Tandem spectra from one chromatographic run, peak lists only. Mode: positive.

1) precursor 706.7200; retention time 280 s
> 688.460 , 5
> 687.313 , 6
> 670.304 , 2
> 647.435 , 5
> 634.407 , 3
> 588.410 , 2
> 587.530 , 100
> 577.298 , 15
> 571.554 , 5
> 561.565 , 2
> 560.539 , 7
> 507.417 , 9
> 446.234 , 18
> 398.431 , 3

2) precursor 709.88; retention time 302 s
> 691.487 , 2
> 690.404 , 3
> 589.527 , 14
> 588.579 , 100
> 587.727 , 16
> 572.554 , 5
> 508.392 , 7
> 507.288 , 4

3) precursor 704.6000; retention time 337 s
> 686.416 , 25
> 685.411 , 33
> 667.439 , 21
> 659.465 , 16
> 646.300 , 12
> 645.294 , 24
> 615.388 , 11
> 590.383 , 12
> 588.378 , 14
> 587.073 , 16
> 586.024 , 14
> 538.334 , 37
> 504.452 , 22
> 503.378 , 100

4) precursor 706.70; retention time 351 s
> 688.437 , 5
> 687.327 , 6
> 670.459 , 5
> 669.542 , 6
> 647.513 , 6
> 590.311 , 8
> 588.467 , 5
> 587.604 , 100
> 577.381 , 11
> 571.628 , 5
> 560.527 , 7
> 540.173 , 4
> 507.495 , 8
> 446.254 , 14

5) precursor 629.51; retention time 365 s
> 611.381 , 20
> 610.419 , 25
> 597.441 , 10
> 593.300 , 8
> 592.441 , 9
> 584.465 , 6
> 579.560 , 9
> 571.074 , 13
> 570.167 , 7
> 560.395 , 20
> 512.776 , 26
> 511.393 , 29
> 510.427 , 100
> 344.217 , 8

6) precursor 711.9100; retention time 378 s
> 701.769 , 17
> 694.446 , 17
> 693.410 , 68
> 692.430 , 62
> 674.965 , 30
> 667.385 , 17
> 653.226 , 24
> 652.481 , 22
> 651.403 , 50
> 650.395 , 100
> 594.925 , 58
> 592.690 , 29
> 590.637 , 52
> 588.508 , 66

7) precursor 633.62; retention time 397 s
> 615.389 , 30
> 614.315 , 19
> 602.477 , 25
> 597.269 , 21
> 588.508 , 16
> 575.314 , 45
> 553.595 , 14
> 552.567 , 23
> 516.907 , 19
> 515.038 , 19
> 513.620 , 25
> 512.557 , 100
> 502.444 , 37
> 480.344 , 44

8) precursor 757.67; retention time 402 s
> 739.427 , 56
> 738.587 , 56
> 721.492 , 34
> 720.539 , 100
> 699.311 , 33
> 698.394 , 45
> 697.397 , 32
> 677.498 , 49
> 641.277 , 42
> 640.378 , 66
> 638.329 , 57
> 560.375 , 25
> 511.450 , 29
> 510.401 , 35

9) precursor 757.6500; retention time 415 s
> 739.428 , 94
> 738.393 , 78
> 721.459 , 41
> 720.501 , 100
> 712.411 , 62
> 699.427 , 88
> 698.513 , 75
> 697.717 , 80
> 696.290 , 48
> 640.984 , 66
> 640.345 , 68
> 639.284 , 83
> 511.428 , 61
> 510.385 , 84

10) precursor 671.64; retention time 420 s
> 653.511 , 47
> 652.382 , 100
> 635.526 , 40
> 634.654 , 58
> 627.300 , 20
> 626.388 , 34
> 613.244 , 23
> 599.395 , 61
> 590.619 , 33
> 555.314 , 49
> 554.571 , 24
> 553.503 , 33
> 552.520 , 27
> 539.404 , 28

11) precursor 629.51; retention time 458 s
> 612.546 , 11
> 611.484 , 39
> 610.396 , 30
> 593.184 , 20
> 592.383 , 12
> 588.086 , 12
> 585.485 , 12
> 584.439 , 16
> 570.945 , 44
> 569.232 , 24
> 513.192 , 20
> 512.580 , 18
> 511.438 , 100
> 510.374 , 97

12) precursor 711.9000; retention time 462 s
> 694.449 , 35
> 693.562 , 71
> 692.627 , 59
> 675.199 , 58
> 654.259 , 52
> 653.248 , 47
> 652.496 , 30
> 651.273 , 35
> 650.533 , 59
> 594.981 , 73
> 593.135 , 31
> 590.558 , 82
> 588.530 , 100
> 558.440 , 27

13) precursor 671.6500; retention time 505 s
> 654.368 , 31
> 653.438 , 88
> 652.307 , 100
> 640.335 , 52
> 635.213 , 70
> 613.411 , 27
> 612.700 , 75
> 599.508 , 43
> 590.578 , 38
> 555.721 , 27
> 555.081 , 51
> 554.419 , 42
> 552.910 , 70
> 539.345 , 26

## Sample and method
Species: Penicillium citrinum
Acquired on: LTQ FT
Preparation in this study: Crude extracts of monocultures and co-culture interface, LTQ FT mass spectrometer, MS/MS data-dependent acquisition; n-butanol extraction for interface sample.
Study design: Co-culture of the marine bacterium Pseudoalteromonas sp. OT59 with the fungus Penicillium citrinum, compared with each monoculture. MS/MS molecular networking is used to find metabolite classes such as alteramides, citrinin and citrinadins.
Treatment: monoculture
Study: Interaction between Pseudoalteromonas sp OT59 and Penicillium citrinum
